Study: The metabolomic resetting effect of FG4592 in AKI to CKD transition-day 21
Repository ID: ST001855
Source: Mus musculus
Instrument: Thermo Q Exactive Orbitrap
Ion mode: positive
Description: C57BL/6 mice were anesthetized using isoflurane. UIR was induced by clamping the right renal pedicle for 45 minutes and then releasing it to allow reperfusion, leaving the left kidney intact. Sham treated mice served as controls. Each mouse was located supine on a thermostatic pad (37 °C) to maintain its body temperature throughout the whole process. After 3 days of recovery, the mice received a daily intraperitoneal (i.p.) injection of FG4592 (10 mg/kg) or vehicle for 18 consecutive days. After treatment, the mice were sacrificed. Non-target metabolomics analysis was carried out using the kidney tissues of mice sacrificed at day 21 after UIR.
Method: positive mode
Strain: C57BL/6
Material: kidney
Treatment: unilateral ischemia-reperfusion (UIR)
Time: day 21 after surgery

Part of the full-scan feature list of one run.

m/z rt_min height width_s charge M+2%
199.2 0.52 6.1e6 3 1 -
279.2 0.53 1.3e7 3 - -
149.0 0.56 1.9e7 5 1 16
279.2 0.56 1.6e7 5 - -
145.1 0.56 1.5e7 5 1 1
144.1 0.56 4.3e6 4 1 14
104.1 0.58 1.2e7 11 1 -
127.0 0.58 1.1e7 4 1 27
130.0 0.58 7.9e6 8 - -
155.0 0.58 7.5e6 8 1 25
170.0 0.58 5.0e6 9 1 6
200.0 0.58 4.4e6 8 1 -
159.0 0.58 4.3e6 37 1 4
128.1 0.58 4.1e6 11 - -
113.0 0.58 4.0e6 27 1 7
100.1 0.60 3.7e7 6 1 3
149.0 0.60 2.0e7 4 1 15
118.1 0.63 4.7e6 21 - -
149.0 0.65 2.3e7 6 1 13
279.2 0.65 2.2e7 6 - -
127.0 0.65 9.3e6 11 1 -
279.2 0.70 2.3e7 8 - -
100.1 0.72 4.0e7 31 - -
130.0 0.72 7.4e6 8 1 -
145.1 0.76 5.7e6 9 1 -
149.0 0.79 2.5e7 10 1 8
127.0 0.82 6.1e6 24 - -
279.2 0.86 2.4e7 13 - -
145.0 0.86 5.6e6 12 1 -
130.0 0.89 6.1e6 14 1 -
324.2 0.91 5.1e6 38 - -
279.2 0.94 2.6e7 21 - -
149.0 0.94 2.3e7 6 - -
149.0 0.98 2.6e7 16 - -
145.0 1.03 4.2e6 11 - -
280.2 1.10 4.4e6 38 - -
94.0 1.15 1.3e7 7 1 -
152.0 1.15 5.8e6 4 1 22
128.0 1.17 1.2e8 4 1 16
123.0 1.17 3.1e7 4 1 15
